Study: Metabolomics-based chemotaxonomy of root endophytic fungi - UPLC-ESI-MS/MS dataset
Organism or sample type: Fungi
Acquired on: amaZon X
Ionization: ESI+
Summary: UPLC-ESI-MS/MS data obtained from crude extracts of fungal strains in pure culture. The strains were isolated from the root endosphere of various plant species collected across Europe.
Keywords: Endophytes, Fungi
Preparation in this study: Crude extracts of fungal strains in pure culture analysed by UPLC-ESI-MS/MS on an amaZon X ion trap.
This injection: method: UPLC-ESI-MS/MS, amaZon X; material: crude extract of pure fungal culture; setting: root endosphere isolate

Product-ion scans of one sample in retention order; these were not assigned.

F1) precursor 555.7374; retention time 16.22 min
[
519.387; 100
520.382; 30
461.379; 22
521.436; 10
462.300; 6
273.110; 4
]

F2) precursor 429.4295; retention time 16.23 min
[
311.296; 100
309.290; 69
427.347; 34
261.045; 31
312.338; 27
414.307; 21
371.228; 21
410.334; 21
283.062; 19
412.196; 18
383.195; 16
317.224; 15
310.092; 14
273.241; 14
]

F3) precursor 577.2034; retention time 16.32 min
[
575.363; 100
535.342; 96
295.169; 56
536.388; 34
253.101; 17
393.150; 15
237.094; 12
296.141; 9
537.398; 9
405.138; 8
519.370; 7
559.302; 7
323.244; 4
]

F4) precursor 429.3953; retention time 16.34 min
[
311.265; 100
309.283; 72
410.340; 38
261.068; 33
371.227; 32
411.227; 29
409.283; 29
387.208; 25
287.188; 21
383.277; 16
381.199; 14
247.106; 13
427.303; 12
392.283; 11
]

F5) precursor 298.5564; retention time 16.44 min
[
105.084; 100
252.184; 93
253.118; 77
151.959; 41
240.094; 38
257.053; 36
160.052; 26
236.119; 21
179.928; 20
100.991; 17
270.239; 16
210.178; 13
277.782; 13
275.990; 10
]

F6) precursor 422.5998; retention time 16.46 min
[
336.245; 100
134.126; 60
337.229; 48
296.254; 16
148.119; 14
350.308; 11
322.291; 10
195.072; 10
377.263; 9
274.297; 8
135.174; 7
338.219; 7
260.198; 6
309.192; 4
]

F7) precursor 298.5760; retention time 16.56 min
[
217.022; 100
279.293; 61
183.022; 58
255.147; 47
280.209; 25
224.021; 22
278.928; 20
199.178; 19
219.146; 16
252.772; 14
192.897; 12
270.160; 11
123.146; 10
171.956; 6
]

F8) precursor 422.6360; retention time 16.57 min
[
336.267; 100
134.107; 54
337.252; 43
296.200; 13
148.142; 13
322.258; 10
338.282; 10
350.252; 8
]

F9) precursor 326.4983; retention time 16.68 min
[
187.146; 100
254.165; 44
296.258; 39
267.143; 37
276.085; 36
270.241; 24
266.303; 21
157.022; 18
152.847; 17
216.084; 17
304.053; 16
295.147; 14
183.085; 14
185.053; 14
]

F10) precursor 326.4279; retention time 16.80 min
[
186.219; 100
187.174; 6
]

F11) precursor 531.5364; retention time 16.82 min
[
349.134; 100
529.324; 48
515.267; 45
195.054; 43
485.319; 41
489.208; 35
486.303; 31
251.106; 31
473.293; 24
339.244; 20
415.233; 17
350.157; 16
487.286; 16
411.318; 16
]

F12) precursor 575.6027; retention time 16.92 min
[
455.304; 100
559.320; 88
557.409; 77
355.228; 68
393.195; 57
558.341; 56
556.419; 56
456.295; 49
529.242; 48
324.319; 42
323.231; 40
405.174; 36
463.373; 28
356.172; 27
]

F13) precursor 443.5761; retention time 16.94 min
[
261.124; 100
311.324; 66
385.264; 32
382.331; 32
425.273; 30
359.210; 27
424.325; 22
397.178; 22
426.348; 21
262.180; 21
399.117; 19
369.146; 16
415.299; 16
367.315; 15
]

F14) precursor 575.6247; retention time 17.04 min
[
573.453; 100
557.406; 75
455.326; 75
323.336; 55
393.167; 49
507.384; 42
529.296; 37
456.274; 35
556.226; 34
395.282; 31
257.222; 28
558.418; 27
495.345; 26
556.503; 25
]

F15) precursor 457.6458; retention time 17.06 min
[
441.284; 100
261.128; 71
417.182; 33
401.343; 32
415.212; 30
399.287; 29
329.223; 28
440.181; 24
438.280; 24
411.200; 20
219.164; 20
259.130; 20
328.684; 19
345.183; 18
]

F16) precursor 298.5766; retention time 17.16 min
[
270.126; 100
219.054; 47
254.262; 41
239.085; 32
279.053; 20
109.115; 18
281.146; 15
255.304; 13
233.090; 10
198.772; 9
134.991; 7
201.113; 5
252.739; 5
279.736; 4
]

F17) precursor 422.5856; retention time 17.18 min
[
336.293; 100
377.245; 29
337.263; 27
195.067; 24
322.193; 16
321.140; 11
351.219; 10
148.116; 9
350.268; 6
376.921; 6
134.105; 6
296.226; 5
375.291; 4
]

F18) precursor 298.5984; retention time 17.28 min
[
253.149; 100
116.147; 95
251.178; 73
200.240; 66
280.149; 57
256.209; 54
199.116; 47
173.209; 41
278.148; 40
245.178; 39
221.053; 30
293.210; 28
268.147; 25
270.336; 24
]

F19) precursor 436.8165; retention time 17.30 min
[
350.278; 100
336.273; 50
351.237; 33
337.251; 28
134.138; 26
148.129; 12
364.329; 11
391.249; 9
195.107; 8
322.272; 7
162.173; 7
352.278; 6
310.303; 6
421.246; 6
]

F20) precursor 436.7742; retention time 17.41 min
[
350.277; 100
336.268; 97
351.260; 36
337.284; 26
195.078; 21
148.134; 21
134.133; 18
364.238; 15
391.224; 13
322.151; 11
296.223; 7
329.152; 5
390.129; 5
310.212; 5
]

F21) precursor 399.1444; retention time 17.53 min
[
299.118; 100
198.976; 59
379.243; 32
157.035; 24
383.302; 22
341.316; 22
353.125; 21
382.427; 21
327.337; 20
354.191; 19
335.119; 19
283.259; 17
368.975; 16
376.748; 16
]

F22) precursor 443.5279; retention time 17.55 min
[
261.105; 100
271.101; 69
423.321; 66
385.270; 52
397.108; 49
311.376; 47
306.788; 38
331.168; 34
441.306; 33
399.169; 29
424.376; 27
349.254; 26
315.242; 25
275.116; 24
]

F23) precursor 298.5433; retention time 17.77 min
[
180.053; 100
279.102; 86
199.092; 83
270.091; 73
227.037; 52
280.982; 51
256.897; 51
186.971; 45
252.772; 39
148.928; 36
258.036; 30
172.928; 29
276.903; 28
294.928; 27
]

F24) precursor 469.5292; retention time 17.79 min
[
339.136; 100
328.194; 62
300.241; 56
406.215; 40
414.211; 40
327.211; 39
301.262; 32
451.397; 31
462.744; 31
427.289; 30
337.136; 29
449.247; 28
185.013; 27
300.837; 27
]

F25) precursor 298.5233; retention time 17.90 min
[
283.995; 100
274.796; 79
227.928; 53
273.754; 52
285.953; 46
296.339; 42
235.092; 42
281.176; 38
283.263; 37
284.887; 36
295.897; 34
275.790; 32
282.178; 29
]

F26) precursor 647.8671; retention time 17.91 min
[
441.277; 100
591.344; 39
385.225; 32
442.263; 23
592.344; 19
329.170; 18
291.066; 16
347.146; 14
235.049; 9
386.212; 8
643.258; 6
593.339; 6
479.195; 5
628.473; 4
]

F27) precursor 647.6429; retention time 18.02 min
[
441.260; 100
591.375; 54
385.208; 35
442.297; 24
329.169; 14
291.086; 12
592.332; 11
347.155; 10
235.003; 9
423.250; 8
386.261; 6
602.418; 5
536.260; 5
604.555; 5
]

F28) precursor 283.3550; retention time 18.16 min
[
184.049; 100
201.980; 49
265.254; 37
203.039; 27
247.238; 24
259.732; 18
241.778; 17
266.158; 13
262.111; 12
220.996; 11
258.960; 11
220.139; 11
254.117; 10
222.954; 10
]

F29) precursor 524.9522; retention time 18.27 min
[
445.269; 100
446.330; 21
505.724; 16
444.979; 14
507.579; 14
444.084; 12
505.082; 11
502.173; 11
501.788; 11
483.103; 10
463.169; 10
401.203; 9
501.324; 8
206.966; 8
]

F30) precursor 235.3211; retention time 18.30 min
[
203.064; 100
159.130; 82
216.972; 75
189.150; 73
219.001; 67
131.117; 56
175.082; 52
191.063; 50
176.168; 42
185.081; 36
157.173; 36
151.108; 31
139.053; 28
223.116; 25
]

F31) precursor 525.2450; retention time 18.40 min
[
445.306; 100
446.250; 29
444.056; 26
501.910; 17
483.214; 17
401.185; 17
502.233; 14
509.212; 13
465.203; 13
504.053; 13
508.123; 12
505.929; 12
447.265; 12
515.676; 12
]

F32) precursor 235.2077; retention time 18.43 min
[
159.109; 100
191.134; 82
157.127; 72
119.111; 71
176.073; 68
189.114; 59
219.069; 59
189.954; 56
217.937; 56
216.967; 52
203.029; 50
187.178; 46
175.201; 44
207.040; 42
]

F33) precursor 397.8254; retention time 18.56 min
[
310.103; 100
363.274; 80
253.225; 71
378.350; 56
271.172; 39
337.195; 37
338.274; 26
377.872; 22
364.295; 22
388.227; 22
252.256; 21
379.281; 21
226.133; 20
312.232; 19
]

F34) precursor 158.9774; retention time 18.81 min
[
149.948; 100
113.031; 27
141.982; 23
114.976; 18
116.023; 18
107.904; 11
126.998; 11
139.003; 9
140.040; 7
]

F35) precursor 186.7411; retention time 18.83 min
[
163.884; 100
141.005; 91
161.902; 87
144.050; 69
135.883; 62
154.989; 59
114.972; 38
158.948; 36
167.873; 35
113.103; 33
]

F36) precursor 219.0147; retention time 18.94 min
[
173.004; 100
176.909; 44
170.940; 22
190.985; 21
189.001; 18
195.876; 18
194.037; 14
175.866; 11
199.994; 11
140.956; 10
198.116; 10
194.978; 8
]

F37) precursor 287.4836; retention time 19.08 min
[
269.190; 100
175.173; 40
270.194; 34
161.099; 24
231.135; 20
123.115; 20
203.103; 18
189.137; 18
173.104; 16
149.160; 15
163.134; 14
212.975; 11
229.175; 9
263.706; 8
]

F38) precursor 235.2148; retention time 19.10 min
[
191.145; 100
217.073; 83
218.977; 76
189.062; 72
159.101; 69
175.040; 68
176.175; 61
189.882; 55
157.108; 53
206.958; 47
147.075; 37
179.024; 37
149.118; 29
203.073; 28
]

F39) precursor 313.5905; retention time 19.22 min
[
257.295; 100
123.153; 48
284.107; 46
137.122; 38
296.300; 33
239.095; 27
221.116; 22
305.147; 21
205.084; 18
225.147; 18
292.360; 17
173.068; 16
291.178; 15
297.260; 15
]

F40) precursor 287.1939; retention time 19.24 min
[
269.202; 100
175.060; 42
189.088; 25
213.092; 17
173.107; 17
123.106; 16
270.226; 15
161.024; 14
187.085; 13
203.126; 13
217.105; 12
231.191; 11
199.108; 11
159.087; 10
]

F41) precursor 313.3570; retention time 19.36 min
[
257.176; 100
151.125; 81
137.113; 69
294.095; 62
103.104; 59
296.316; 57
295.244; 52
308.753; 49
237.205; 46
302.897; 45
307.253; 43
230.044; 42
285.336; 40
293.224; 38
]

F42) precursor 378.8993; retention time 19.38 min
[
253.188; 100
171.092; 96
309.202; 80
295.281; 74
149.106; 50
197.138; 45
251.176; 44
293.281; 42
334.090; 42
347.303; 36
254.096; 34
355.797; 34
157.048; 34
319.927; 33
]
